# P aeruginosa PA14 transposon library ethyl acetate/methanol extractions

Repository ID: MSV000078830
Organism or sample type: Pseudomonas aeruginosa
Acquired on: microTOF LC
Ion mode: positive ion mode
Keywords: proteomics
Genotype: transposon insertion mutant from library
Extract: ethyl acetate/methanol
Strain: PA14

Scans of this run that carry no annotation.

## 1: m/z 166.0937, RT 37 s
++++ (> 50 %): m/z 103.0551
+++ (15–50 %): m/z 77.0399, 91.0562, 105.0470, 120.0811
++ (4–15 %): m/z 78.0411, 95.0483, 101.9065, 102.0481, 104.0580, 107.0529, 118.0584, 119.0767, 121.0902

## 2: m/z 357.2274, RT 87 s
++++ (> 50 %): m/z 244.1254
+++ (15–50 %): m/z 147.0741, 227.1103
++ (4–15 %): m/z 70.0704, 130.0453, 139.0868, 155.0745, 183.1497, 206.0629, 207.1073, 241.0803, 245.1224, 247.0449, 294.1634

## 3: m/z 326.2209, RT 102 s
++++ (> 50 %): m/z 213.1246
+++ (15–50 %): m/z 86.0968, 215.1369
++ (4–15 %): m/z 70.0623, 98.0574, 116.0658, 120.0475, 139.0869, 169.0938, 183.1499, 190.0279, 191.0397, 198.1348, 202.1203, 212.8617, 214.1208, 217.1235, 220.0826, 229.1575, 235.1301, 259.1111, 289.1671, 292.1011, 314.0580

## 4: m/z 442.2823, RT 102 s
++++ (> 50 %): m/z 230.1139
+++ (15–50 %): m/z 213.0886, 244.1339
++ (4–15 %): m/z 70.0633, 84.0432, 86.1008, 87.0555, 88.0395, 116.0793, 130.0496, 137.0573, 144.0772, 147.0764, 183.1456, 186.1032, 198.1258, 201.1247, 214.0970, 226.1090, 227.1050, 231.1110, 232.1293, 247.0452, 254.0876, 267.1030, 312.6589

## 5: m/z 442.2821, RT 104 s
++++ (> 50 %): m/z 230.1138
++ (4–15 %): m/z 70.0663, 86.0976, 133.0641, 148.1065, 173.1314, 185.1653, 186.1644, 198.1261, 213.0921, 221.0486, 227.1073, 231.1158, 244.1318

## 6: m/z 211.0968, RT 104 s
++++ (> 50 %): m/z 168.0691, 196.0629
+++ (15–50 %): m/z 110.0735, 169.0775, 183.0902, 197.0699
++ (4–15 %): m/z 83.0587, 112.0295, 126.0572, 139.0496, 162.1060, 163.1058, 167.0530, 182.0821, 185.0962, 193.0717, 198.0633, 207.1445

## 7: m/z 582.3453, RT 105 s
++++ (> 50 %): m/z 129.1044, 215.1407
+++ (15–50 %): m/z 240.1348, 343.2337
++ (4–15 %): m/z 84.0784, 130.1038, 132.0156, 139.1248, 156.1085, 167.0860, 193.1071, 195.1011, 199.1052, 216.1420, 226.1229, 230.1142, 239.1450, 241.1333, 328.8803, 351.1580, 352.1655, 369.1193, 371.1350, 376.1620, 465.2437, 483.2516, 484.2241, 565.2696

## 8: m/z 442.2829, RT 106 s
++++ (> 50 %): m/z 230.1133
+++ (15–50 %): m/z 213.0897
++ (4–15 %): m/z 70.0669, 86.0968, 133.0593, 147.0747, 185.1611, 231.1135, 244.1260

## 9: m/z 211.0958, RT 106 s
++++ (> 50 %): m/z 168.0687
+++ (15–50 %): m/z 169.0721, 183.0912, 196.0638
++ (4–15 %): m/z 110.0710, 162.0995, 182.0804, 197.0681

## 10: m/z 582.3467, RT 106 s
++++ (> 50 %): m/z 129.1002, 215.1370, 240.1305
+++ (15–50 %): m/z 343.2328, 351.1613, 465.2331
++ (4–15 %): m/z 84.0432, 127.0394, 155.0747, 179.0840, 195.1072, 216.1414, 222.1171, 226.1551, 239.1498, 240.2204, 241.1310, 244.1319, 245.1754, 254.1385, 324.1117, 339.2013, 342.1189, 344.2326, 368.1853, 382.2062, 536.3208, 545.2529

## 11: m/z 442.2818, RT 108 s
++++ (> 50 %): m/z 230.1131
+++ (15–50 %): m/z 213.0905, 244.1289
++ (4–15 %): m/z 86.0985, 147.0761, 173.1295, 185.1646, 227.1006, 231.1159

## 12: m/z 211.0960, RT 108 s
++++ (> 50 %): m/z 168.0685
+++ (15–50 %): m/z 169.0725, 183.0915, 196.0641
++ (4–15 %): m/z 181.0786, 182.0842, 184.0955, 197.0686

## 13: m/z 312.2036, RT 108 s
++++ (> 50 %): m/z 213.1255
+++ (15–50 %): m/z 70.0660, 110.0719, 169.1356
++ (4–15 %): m/z 70.0012, 73.0847, 98.0639, 116.0678, 130.0602, 135.0502, 197.1405, 211.1266, 214.1287, 221.1434, 258.1070, 301.1361, 303.2192

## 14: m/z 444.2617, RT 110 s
++++ (> 50 %): m/z 244.1308
+++ (15–50 %): m/z 147.0785, 173.1279, 230.1105
++ (4–15 %): m/z 70.0653, 86.0964, 130.0479, 197.1246, 213.0939, 227.1048, 231.1199, 245.1346

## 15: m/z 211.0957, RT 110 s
++++ (> 50 %): m/z 168.0687
+++ (15–50 %): m/z 169.0713, 183.0907, 196.0631, 197.0695
++ (4–15 %): m/z 138.1268, 155.1465, 179.0674, 181.0774, 184.0919

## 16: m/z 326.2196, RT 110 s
++++ (> 50 %): m/z 213.1238
+++ (15–50 %): m/z 214.1245
++ (4–15 %): m/z 70.0701, 86.1009, 98.0577, 113.0777, 116.0682, 125.1145, 129.1027, 130.0531, 152.0264, 155.0830, 166.0617, 167.1604, 173.0459, 176.0691, 183.1508, 190.0234, 197.1228, 204.1194, 206.0363, 211.1454, 215.1375, 223.0625, 240.1321, 241.1109, 268.1570, 324.2273

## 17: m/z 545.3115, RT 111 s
++++ (> 50 %): m/z 215.1396, 230.1129
+++ (15–50 %): m/z 316.1907
++ (4–15 %): m/z 74.0652, 119.0833, 153.0971, 173.1549, 181.0946, 199.1196, 202.1209, 212.1036, 213.0909, 216.1377, 219.0559, 221.0920, 228.0981, 231.1163, 246.1051, 269.1286, 270.2172, 285.1499, 298.1774, 300.1198, 331.1638, 350.1481, 376.7438, 378.1556, 398.1971

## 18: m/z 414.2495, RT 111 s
++++ (> 50 %): m/z 244.1313
+++ (15–50 %): m/z 147.0797, 213.1264
++ (4–15 %): m/z 130.0500, 143.1161, 166.0579, 171.1561, 183.1418, 192.1166, 219.1118, 227.0744, 228.0981, 229.1582, 245.1311, 253.1951, 327.0569, 331.1619, 389.1797

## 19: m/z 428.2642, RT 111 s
++++ (> 50 %): m/z 244.1309
+++ (15–50 %): m/z 147.0784
++ (4–15 %): m/z 54.0618, 86.0970, 148.0835, 157.1382, 158.0820, 170.0488, 185.0878, 187.1138, 215.1282, 217.1187, 227.1044, 233.1314, 245.1361, 298.1684, 341.1419

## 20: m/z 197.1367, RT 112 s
++++ (> 50 %): m/z 154.0739
+++ (15–50 %): m/z 72.0795
++ (4–15 %): m/z 70.0678, 93.0733, 97.0754, 98.0508, 100.0705, 103.0553, 110.0949, 112.0295, 120.0826, 121.0765, 123.0553, 126.0429, 136.0445, 141.1393, 142.1323, 153.0773, 167.1107, 169.0775, 169.1351, 179.0586, 195.1141

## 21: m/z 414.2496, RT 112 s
++++ (> 50 %): m/z 244.1292
+++ (15–50 %): m/z 147.0762, 227.1029
++ (4–15 %): m/z 70.0670, 86.0991, 130.0507, 143.1201, 198.1261, 213.1283, 226.1225, 245.1348, 246.1360, 268.0835

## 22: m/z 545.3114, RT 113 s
++++ (> 50 %): m/z 215.1417, 230.1139
+++ (15–50 %): m/z 119.0848, 186.0948, 195.0845, 202.1168, 212.1079, 244.1360, 269.1177, 316.1894
++ (4–15 %): m/z 167.0777, 170.0403, 171.0725, 181.0910, 185.0875, 187.1133, 196.0768, 216.1337, 217.1058, 245.1357, 267.1451, 285.1578, 287.1334, 298.1790, 320.1195, 367.1182, 373.2090, 430.2332

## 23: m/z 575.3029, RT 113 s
++++ (> 50 %): m/z 245.1271, 428.2140
+++ (15–50 %): m/z 217.1342, 226.1225, 234.1095, 331.1636
++ (4–15 %): m/z 70.0693, 120.0757, 148.0600, 149.0777, 155.0907, 156.0766, 179.1183, 198.1220, 199.1232, 201.1431, 215.1395, 218.1346, 235.1097, 244.1477, 246.1347, 252.1612, 268.0940, 323.1761, 332.1561, 334.2657, 357.2321, 470.2544

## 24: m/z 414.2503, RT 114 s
++++ (> 50 %): m/z 244.1294
+++ (15–50 %): m/z 147.0766, 213.1214
++ (4–15 %): m/z 70.0659, 86.0963, 130.0506, 143.1217, 171.1471, 227.1029, 245.1292

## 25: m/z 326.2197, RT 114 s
++++ (> 50 %): m/z 213.1235
+++ (15–50 %): m/z 86.0949, 183.1460, 229.1478
++ (4–15 %): m/z 70.0666, 98.0599, 103.0554, 116.0795, 139.0947, 146.0350, 153.1364, 155.0829, 161.0771, 166.0906, 167.1602, 184.1522, 190.0361, 195.0697, 202.0844, 205.0583, 211.1360, 214.1222, 215.1402, 235.1501, 255.1459, 261.1678, 269.1074, 302.2766

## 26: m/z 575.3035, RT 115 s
++++ (> 50 %): m/z 217.1347, 226.1224, 331.1598, 428.2141
+++ (15–50 %): m/z 120.0846, 215.1467, 218.1256, 227.1170, 244.1259, 245.1228, 268.0959, 319.6636, 342.1820, 429.2209
++ (4–15 %): m/z 143.1323, 188.0389, 189.1419, 199.0632, 204.0936, 211.1082, 213.1017, 221.0960, 234.1065, 236.0894, 251.1098, 314.1322, 430.2202, 443.1670

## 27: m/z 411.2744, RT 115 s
++++ (> 50 %): m/z 213.1242, 244.1303
+++ (15–50 %): m/z 72.0815, 147.0822, 171.1462, 214.1291
++ (4–15 %): m/z 70.0579, 110.0749, 116.0727, 120.0827, 130.0530, 143.1227, 154.1635, 167.1190, 199.0963, 223.1480, 226.1227, 227.0977, 233.0922, 239.1057, 245.1358, 251.1098, 278.1112, 317.1500, 325.2378, 359.1987

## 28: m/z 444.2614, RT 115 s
++++ (> 50 %): m/z 244.1305
+++ (15–50 %): m/z 147.0752, 173.1291, 215.1397, 227.1074, 231.0947, 245.1313
++ (4–15 %): m/z 84.0843, 86.0959, 127.0827, 130.0457, 140.0813, 151.1003, 157.0098, 174.1375, 185.0876, 185.1620, 188.1264, 197.1405, 201.1251, 213.1110, 230.1188, 261.1265, 266.1148, 271.1293, 318.1156, 359.1021, 398.2476

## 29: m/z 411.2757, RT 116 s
++++ (> 50 %): m/z 213.1253
+++ (15–50 %): m/z 171.1472
++ (4–15 %): m/z 70.0661, 116.0721, 214.1287, 244.1341

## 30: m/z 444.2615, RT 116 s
++++ (> 50 %): m/z 244.1315
+++ (15–50 %): m/z 147.0768, 173.1316
++ (4–15 %): m/z 70.0652, 86.1008, 112.0564, 125.0715, 129.1024, 130.0529, 161.0689, 185.1703, 198.1261, 199.1004, 201.1234, 209.1400, 212.1001, 227.1102, 229.1434, 230.1149, 231.1010, 240.0724, 242.9451, 245.1299, 246.1422, 258.1069, 309.1863, 340.1649, 399.2146
